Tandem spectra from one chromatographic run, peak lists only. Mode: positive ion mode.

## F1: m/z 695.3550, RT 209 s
- DOMINANT: 637.321; 682.361; 695.364
- INTERMEDIATE: 654.333
- MINOR: 581.275; 659.285; 59.062; 619.486; 659.317; 353.187; 677.300; 284.299; 580.523; 367.281

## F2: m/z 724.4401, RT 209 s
- DOMINANT: 637.322; 724.435; 695.366; 682.365
- INTERMEDIATE: 654.331
- MINOR: 659.310; 581.276; 88.112; 659.282; 619.487; 525.216; 665.343; 353.188; 654.382

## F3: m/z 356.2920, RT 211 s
- DOMINANT: 306.277; 149.053; 261.116; 341.158; 317.305; 229.139; 334.183; 306.153; 149.023; 149.014
- INTERMEDIATE: 187.161; 131.083; 341.266; 149.040

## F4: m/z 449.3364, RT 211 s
- DOMINANT: 149.023
- INTERMEDIATE: 59.063; 391.284; 167.034
- MINOR: 449.338; 279.157; 209.080; 191.069; 363.250; 356.296; 121.028

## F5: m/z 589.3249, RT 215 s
- DOMINANT: 531.273; 576.332; 496.338; 589.325
- INTERMEDIATE: 576.480; 59.063; 397.202; 559.469; 324.236; 429.243
- MINOR: 263.126; 492.410; 419.237; 133.064

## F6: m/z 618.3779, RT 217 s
- DOMINANT: 531.271; 393.295; 618.378
- INTERMEDIATE: 88.113; 151.028; 150.027; 149.024; 531.444; 228.267; 133.064; 210.084; 191.068; 235.147; 192.072

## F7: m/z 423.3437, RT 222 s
- DOMINANT: 298.309; 383.332; 423.344
- INTERMEDIATE: 332.291; 383.303
- MINOR: 365.324; 135.118; 332.233; 383.207; 315.250; 149.026

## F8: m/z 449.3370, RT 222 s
- DOMINANT: 59.063; 423.343
- INTERMEDIATE: 298.310; 383.332; 449.335
- MINOR: 332.291; 423.264; 423.295

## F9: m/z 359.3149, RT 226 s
- DOMINANT: 342.092; 341.306; 299.313
- INTERMEDIATE: 267.264; 345.343; 128.956; 57.072; 123.086; 249.260
- MINOR: 341.108; 314.328; 137.130; 281.058; 123.052

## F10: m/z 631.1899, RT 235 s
- DOMINANT: 355.068; 371.100; 631.191; 628.191; 373.095; 374.098; 299.060
- INTERMEDIATE: 223.063; 372.100; 359.028; 285.009; 357.066; 358.068; 445.118

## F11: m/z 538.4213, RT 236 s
- DOMINANT: 538.420; 310.309; 381.297
- INTERMEDIATE: 381.383
- MINOR: 104.108; 223.061; 184.073; 124.998; 293.168; 296.990; 336.318; 208.964; 299.060; 251.011

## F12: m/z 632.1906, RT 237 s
- DOMINANT: 538.419; 632.187; 310.310; 373.097; 375.095; 357.068
- INTERMEDIATE: 374.098; 359.064; 358.069; 225.061; 381.297; 372.098; 449.115; 301.057

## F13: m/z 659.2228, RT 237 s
- DOMINANT: 632.188; 659.221; 538.420; 373.099; 375.095; 357.067; 359.065; 374.099; 310.311
- INTERMEDIATE: 449.117; 358.069; 301.060; 223.063; 225.062

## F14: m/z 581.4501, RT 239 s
- DOMINANT: 581.452; 559.470; 576.497; 279.232
- MINOR: 541.460; 523.453; 261.219; 223.166; 375.324; 209.154; 173.130; 447.342; 291.234; 302.219

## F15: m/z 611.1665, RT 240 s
- DOMINANT: 581.453; 559.471; 576.494
- INTERMEDIATE: 279.231
- MINOR: 541.460; 576.403; 545.480; 531.276; 355.064; 523.453; 581.347; 579.594; 375.324; 523.434

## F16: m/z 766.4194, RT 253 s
- DOMINANT: 766.419; 745.487
- INTERMEDIATE: 219.174
- MINOR: 728.461; 763.971; 163.111; 745.585

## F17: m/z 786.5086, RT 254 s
- DOMINANT: 766.418; 786.512
- INTERMEDIATE: 745.488
- MINOR: 59.062; 184.073; 728.467

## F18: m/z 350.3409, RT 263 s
- DOMINANT: 350.345; 348.333
- MINOR: 154.122; 69.070; 69.090

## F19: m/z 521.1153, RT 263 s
- DOMINANT: 430.391; 350.339; 297.280; 348.324
- INTERMEDIATE: 174.149; 350.356
- MINOR: 156.139; 174.170; 223.063; 154.122

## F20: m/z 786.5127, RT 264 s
- DOMINANT: 758.566; 647.511; 184.073; 745.485
- INTERMEDIATE: 219.174; 786.517
- MINOR: 430.387; 350.340; 728.457; 758.389; 559.474; 391.279; 576.502; 59.062

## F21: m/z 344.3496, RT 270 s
- DOMINANT: 344.350; 324.325
- INTERMEDIATE: 340.347
- MINOR: 327.077; 323.319; 321.312; 305.309; 303.302; 233.035; 339.296; 326.995; 279.091; 152.063; 323.339

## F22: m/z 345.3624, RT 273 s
- DOMINANT: 339.345
- INTERMEDIATE: 322.319; 304.308
- MINOR: 328.079; 255.253; 150.136; 321.326; 149.131

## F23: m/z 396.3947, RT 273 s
- DOMINANT: 338.341; 59.063
- INTERMEDIATE: 321.316; 303.303
- MINOR: 396.395; 247.242; 344.348; 268.264; 339.344; 184.174; 221.227; 149.129; 198.195; 219.212

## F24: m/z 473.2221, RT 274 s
- DOMINANT: 338.341; 417.158; 149.024; 436.341; 394.299
- INTERMEDIATE: 391.283; 473.221; 436.310; 321.313; 165.032; 303.304
- MINOR: 167.033; 413.269; 147.021

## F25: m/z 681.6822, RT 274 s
- DOMINANT: 344.350; 673.525; 184.073
- INTERMEDIATE: 681.681
- MINOR: 417.159; 338.341; 436.339; 473.221; 343.349; 391.280; 436.308; 621.304; 655.517; 394.300

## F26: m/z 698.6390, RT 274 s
- DOMINANT: 344.350; 360.324; 361.327; 673.524
- INTERMEDIATE: 681.680
- MINOR: 184.073; 417.158; 681.363; 338.341; 343.348; 621.310; 391.285; 436.341; 360.179

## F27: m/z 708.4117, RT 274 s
- DOMINANT: 361.326; 360.323; 344.350; 673.524; 708.414
- INTERMEDIATE: 698.662; 681.679
- MINOR: 88.114; 653.334; 359.181; 417.162; 436.340; 621.310; 681.368

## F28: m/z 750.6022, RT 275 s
- DOMINANT: 413.266
- INTERMEDIATE: 360.322; 361.326; 750.596; 708.411; 673.523
- MINOR: 344.349; 681.679; 698.657; 301.140; 653.339

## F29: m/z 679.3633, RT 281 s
- DOMINANT: 679.362
- INTERMEDIATE: 621.309; 666.367
- MINOR: 59.063; 509.184; 565.245; 453.121; 433.154; 677.194; 335.177

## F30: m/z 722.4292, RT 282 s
- DOMINANT: 722.429; 679.361
- INTERMEDIATE: 621.308; 102.129
- MINOR: 666.364; 509.184; 565.244; 101.108; 335.180

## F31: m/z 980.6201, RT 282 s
- DOMINANT: 643.290; 980.624
- INTERMEDIATE: 722.427
- MINOR: 621.309; 679.362

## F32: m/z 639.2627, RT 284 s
- DOMINANT: 622.312; 566.250; 510.188
- INTERMEDIATE: 509.186; 454.127; 621.310; 565.248; 336.182
- MINOR: 453.124; 335.178; 279.115; 623.942; 223.052; 280.119

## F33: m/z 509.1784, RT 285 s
- DOMINANT: 509.185
- INTERMEDIATE: 453.123; 223.052; 397.051
- MINOR: 279.104; 143.088; 128.066; 297.127; 57.072; 57.081; 205.038; 159.080; 115.056; 141.069

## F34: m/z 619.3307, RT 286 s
- DOMINANT: 509.183; 565.246
- INTERMEDIATE: 223.051; 453.125; 279.113
- MINOR: 569.244; 271.207; 397.060; 335.176; 241.061; 215.144; 297.125; 507.550; 159.080

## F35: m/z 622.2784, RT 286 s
- DOMINANT: 510.189; 566.251; 509.185
- INTERMEDIATE: 565.247; 454.125; 453.122; 223.052; 336.181; 279.115; 335.177
- MINOR: 280.118; 272.208; 271.205; 224.054

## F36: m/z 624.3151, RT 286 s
- DOMINANT: 622.312; 510.187
- INTERMEDIATE: 624.318; 566.250; 509.182; 454.124; 223.052; 453.121
- MINOR: 279.113; 224.054; 280.117; 565.247; 434.156; 336.180

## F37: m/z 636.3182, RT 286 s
- DOMINANT: 622.311; 624.318; 510.187
- INTERMEDIATE: 566.251; 453.119; 454.125; 568.258; 509.184
- MINOR: 223.052; 512.190; 511.191; 279.114; 280.115; 621.302

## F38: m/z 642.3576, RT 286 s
- DOMINANT: 622.312; 625.321; 624.318; 510.187
- INTERMEDIATE: 512.194; 566.248; 454.126; 509.183; 568.254
- MINOR: 453.124; 570.241; 511.186; 569.255; 280.118

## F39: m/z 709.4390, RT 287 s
- DOMINANT: 643.291
- INTERMEDIATE: 673.526; 88.113; 184.073
- MINOR: 89.117; 622.310; 625.327; 707.144

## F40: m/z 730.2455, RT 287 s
- DOMINANT: 709.418; 643.289
- INTERMEDIATE: 673.526
- MINOR: 730.243; 709.158; 708.410; 621.309; 184.073; 709.188

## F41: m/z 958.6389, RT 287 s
- DOMINANT: 621.310; 958.643; 780.552
- INTERMEDIATE: 798.561
- MINOR: 565.246; 709.415; 184.073; 509.184; 643.290; 335.177; 338.340; 271.206

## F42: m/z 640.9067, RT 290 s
- DOMINANT: 624.319; 623.315
- INTERMEDIATE: 509.183; 511.191; 567.252; 621.308; 512.193; 568.255; 453.121
- MINOR: 510.188; 223.051; 279.114; 565.245; 455.127

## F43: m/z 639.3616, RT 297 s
- DOMINANT: 622.312
- INTERMEDIATE: 566.252; 510.189
- MINOR: 509.185; 454.126; 565.247; 621.308; 336.180; 458.420; 453.122; 335.177; 279.114; 223.052; 280.117

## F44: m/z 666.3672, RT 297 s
- DOMINANT: 666.368; 621.311; 643.292
- MINOR: 509.184; 565.247; 453.122; 433.155; 335.177; 279.115; 622.315

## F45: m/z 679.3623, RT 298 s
- DOMINANT: 679.363
- INTERMEDIATE: 666.368; 621.310
- MINOR: 59.063; 509.184; 565.246; 643.291; 433.154; 453.122; 677.184

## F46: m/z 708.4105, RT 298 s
- DOMINANT: 708.414; 679.363
- INTERMEDIATE: 88.114
- MINOR: 621.310; 666.365; 706.146

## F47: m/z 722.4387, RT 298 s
- DOMINANT: 708.415; 722.430
- INTERMEDIATE: 679.361; 102.128
- MINOR: 621.309

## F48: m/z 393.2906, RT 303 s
- DOMINANT: 149.023
- INTERMEDIATE: 391.283; 167.033
- MINOR: 279.159; 338.342; 191.068; 209.080; 150.026; 151.028; 121.029

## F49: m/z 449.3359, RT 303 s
- DOMINANT: 59.063; 413.265; 391.286
- INTERMEDIATE: 149.023; 436.342; 301.140
- MINOR: 449.333; 167.034; 338.337; 441.299; 419.314; 279.158; 209.081; 441.476

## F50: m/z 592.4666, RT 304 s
- DOMINANT: 485.360; 592.471; 413.263
- INTERMEDIATE: 391.282; 478.388
- MINOR: 436.346; 492.412; 449.333; 441.292; 338.334; 209.082; 279.151; 425.334; 149.024

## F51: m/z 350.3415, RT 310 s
- DOMINANT: 149.023; 350.340
- MINOR: 191.070; 69.082; 209.080; 149.044; 209.094; 154.123; 112.080; 86.097; 149.060; 140.105

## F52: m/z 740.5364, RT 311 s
- DOMINANT: 697.524; 638.451; 514.458
- MINOR: 698.536

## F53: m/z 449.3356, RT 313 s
- DOMINANT: 59.063; 352.357
- INTERMEDIATE: 449.336
- MINOR: 261.106

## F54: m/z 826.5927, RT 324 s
- DOMINANT: 808.581; 728.516; 826.588; 184.073
- INTERMEDIATE: 612.158; 299.060; 608.463
- MINOR: 640.190; 355.071; 623.347; 297.082; 373.077; 436.341; 595.133

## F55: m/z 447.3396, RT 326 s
- DOMINANT: 352.357; 366.372; 340.357
- INTERMEDIATE: 349.347; 149.023
- MINOR: 165.091; 331.334; 71.087; 85.104; 57.071; 429.366; 289.181; 430.380; 351.234

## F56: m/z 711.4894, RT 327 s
- DOMINANT: 701.556; 184.074; 711.492
- MINOR: 59.063; 683.545; 652.463; 125.000; 528.468

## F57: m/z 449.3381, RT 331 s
- DOMINANT: 429.371; 59.063
- INTERMEDIATE: 165.091
- MINOR: 431.350; 431.375; 191.109; 177.092; 163.112; 175.109; 219.138; 205.121; 401.341; 167.070; 149.097

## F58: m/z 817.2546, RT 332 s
- DOMINANT: 817.256; 776.228; 355.070; 371.100; 359.027; 299.061; 429.087
- INTERMEDIATE: 59.063; 445.118; 503.107; 285.009; 741.192
- MINOR: 223.064; 723.539

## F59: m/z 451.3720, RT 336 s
- DOMINANT: 149.023; 279.091; 195.015; 177.006; 219.056
- INTERMEDIATE: 59.063; 237.061; 279.112; 177.049; 177.091; 195.053; 173.047
- MINOR: 59.058; 219.073

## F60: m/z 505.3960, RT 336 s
- DOMINANT: 59.063; 451.376; 149.023; 195.018; 279.097
- INTERMEDIATE: 219.055; 505.394; 195.054
- MINOR: 237.064; 177.045; 151.073; 237.103; 205.123; 279.156

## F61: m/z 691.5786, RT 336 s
- DOMINANT: 184.073
- INTERMEDIATE: 185.076; 186.077
- MINOR: 279.093; 219.055; 673.552; 237.069; 149.022; 451.372; 125.001; 505.386; 219.088; 237.101; 177.044

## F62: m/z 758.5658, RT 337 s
- DOMINANT: 754.534; 711.538; 184.073; 758.565; 652.465
- INTERMEDIATE: 701.554; 528.473
- MINOR: 691.568; 712.538; 712.457; 506.493

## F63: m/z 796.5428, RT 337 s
- DOMINANT: 754.537; 711.535; 758.564; 796.540; 184.073; 652.462
- INTERMEDIATE: 701.554; 528.473
- MINOR: 737.466; 613.481; 691.565; 712.536; 754.685; 617.453

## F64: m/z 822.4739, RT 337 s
- DOMINANT: 822.478; 798.559
- INTERMEDIATE: 796.543; 754.538; 711.540
- MINOR: 758.567; 184.073; 652.464; 701.557; 391.282; 528.475; 613.480; 737.466; 780.564

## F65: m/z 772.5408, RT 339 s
- DOMINANT: 704.518; 184.073; 766.537; 772.547
- INTERMEDIATE: 712.543
- MINOR: 383.332; 366.373; 185.079

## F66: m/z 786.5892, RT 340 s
- DOMINANT: 778.536; 786.593
- INTERMEDIATE: 778.227; 184.073; 774.560
- MINOR: 743.190; 373.099; 357.068; 355.071; 371.100; 431.088; 372.103; 447.117; 219.175

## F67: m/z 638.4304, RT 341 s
- DOMINANT: 551.325; 439.204; 609.377; 495.265
- INTERMEDIATE: 383.139; 638.424; 621.309; 88.113; 568.349
- MINOR: 327.081; 565.246; 509.177; 621.288; 279.116

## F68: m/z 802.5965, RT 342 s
- DOMINANT: 219.173; 220.176; 785.523
- INTERMEDIATE: 780.546
- MINOR: 729.462; 799.980; 203.142; 184.073; 673.399; 784.520; 567.359; 743.458

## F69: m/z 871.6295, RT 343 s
- DOMINANT: 219.174; 220.177
- INTERMEDIATE: 802.548
- MINOR: 785.522; 88.113; 203.142; 204.146; 619.467; 743.461

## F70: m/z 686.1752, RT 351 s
- DOMINANT: 627.534; 341.304
- INTERMEDIATE: 371.106; 355.068
- MINOR: 686.171; 445.122; 131.089; 225.035; 161.131

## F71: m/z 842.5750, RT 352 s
- DOMINANT: 830.570; 842.579
- INTERMEDIATE: 780.552; 184.073
- MINOR: 59.063

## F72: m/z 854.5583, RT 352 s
- DOMINANT: 854.569; 830.571; 842.578
- INTERMEDIATE: 780.552; 184.073
- MINOR: 836.609

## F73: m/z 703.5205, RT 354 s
- DOMINANT: 184.074
- INTERMEDIATE: 685.562
- MINOR: 701.322; 184.961; 125.000; 185.066; 185.167; 184.850; 184.864; 186.097; 86.098; 502.497; 187.161; 626.488

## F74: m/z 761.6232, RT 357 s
- DOMINANT: 703.571; 725.553
- INTERMEDIATE: 184.073; 666.480; 542.489

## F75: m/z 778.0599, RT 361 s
- DOMINANT: 719.458; 595.466
- INTERMEDIATE: 184.073; 573.485; 756.549; 757.552
- MINOR: 146.981; 758.553; 725.552; 776.032

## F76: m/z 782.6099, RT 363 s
- DOMINANT: 184.073
- INTERMEDIATE: 780.060
- MINOR: 744.548; 185.074; 125.000; 184.960; 520.337; 502.325; 186.076; 86.097

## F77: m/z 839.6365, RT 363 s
- DOMINANT: 782.566; 184.073
- INTERMEDIATE: 781.553
- MINOR: 520.337; 124.999; 185.075; 780.548; 780.055

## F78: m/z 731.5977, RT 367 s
- DOMINANT: 731.591; 184.073; 729.587
- MINOR: 185.075; 186.077; 711.575; 729.518; 713.583; 124.999

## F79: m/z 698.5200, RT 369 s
- DOMINANT: 681.470; 686.178
- INTERMEDIATE: 119.085; 355.068; 371.099
- MINOR: 299.061; 373.079; 429.086; 223.063; 547.396; 297.081; 413.325; 285.008; 561.376

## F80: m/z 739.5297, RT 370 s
- DOMINANT: 706.535; 184.073
- INTERMEDIATE: 739.530
- MINOR: 185.075; 680.497; 681.470

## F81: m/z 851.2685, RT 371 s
- DOMINANT: 355.069; 371.101; 356.070; 816.211; 794.565; 372.101; 446.119; 445.118; 430.088; 429.087
- INTERMEDIATE: 299.061; 359.027; 360.028; 504.106

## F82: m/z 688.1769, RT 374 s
- DOMINANT: 688.176; 357.064
- INTERMEDIATE: 355.069; 373.095; 371.100; 299.060; 431.086; 223.062; 301.056; 356.067; 429.088
- MINOR: 225.051; 375.069; 372.091

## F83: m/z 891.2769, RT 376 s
- DOMINANT: 806.564; 891.272; 184.072
- INTERMEDIATE: 878.278; 59.062
- MINOR: 833.579; 496.341; 808.557; 623.505; 878.516; 478.328; 807.580; 550.326

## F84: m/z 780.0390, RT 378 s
- DOMINANT: 579.531
- INTERMEDIATE: 184.072
- MINOR: 759.566; 768.565; 758.564; 751.541; 327.289; 760.568; 721.472; 597.482; 253.252

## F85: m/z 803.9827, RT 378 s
- DOMINANT: 785.576
- INTERMEDIATE: 184.073; 782.563; 783.569
- MINOR: 185.076; 784.572; 621.482; 745.472; 186.077

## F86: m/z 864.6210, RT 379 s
- DOMINANT: 785.574; 804.544; 806.565; 782.566; 807.568; 184.073; 783.568
- INTERMEDIATE: 621.481; 808.576; 745.473; 864.620; 803.595; 784.567
- MINOR: 758.559

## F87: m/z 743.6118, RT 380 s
- DOMINANT: 579.529
- INTERMEDIATE: 184.072
- MINOR: 253.250; 185.075

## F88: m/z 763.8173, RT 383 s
- DOMINANT: 184.073; 758.565
- MINOR: 124.999; 496.337; 185.072; 478.326; 186.077; 575.498; 184.959; 502.319; 184.856

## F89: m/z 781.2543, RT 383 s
- DOMINANT: 763.581; 184.072; 758.566
- INTERMEDIATE: 722.480; 598.485
- MINOR: 623.502; 760.578; 759.570; 185.075; 186.076; 597.481; 146.982; 576.505; 575.504

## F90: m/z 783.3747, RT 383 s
- DOMINANT: 184.073
- INTERMEDIATE: 185.076; 781.061
- MINOR: 781.552; 125.000; 184.960; 86.098; 758.565; 763.583; 497.341; 780.549; 496.337; 783.373

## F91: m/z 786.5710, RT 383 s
- DOMINANT: 783.569; 184.073
- INTERMEDIATE: 185.076
- MINOR: 186.077; 125.000; 782.560; 784.056; 497.338; 496.339; 187.080

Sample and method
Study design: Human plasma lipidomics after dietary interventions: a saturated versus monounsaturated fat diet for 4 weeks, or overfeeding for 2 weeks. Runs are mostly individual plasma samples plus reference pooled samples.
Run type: pooled QC
Title: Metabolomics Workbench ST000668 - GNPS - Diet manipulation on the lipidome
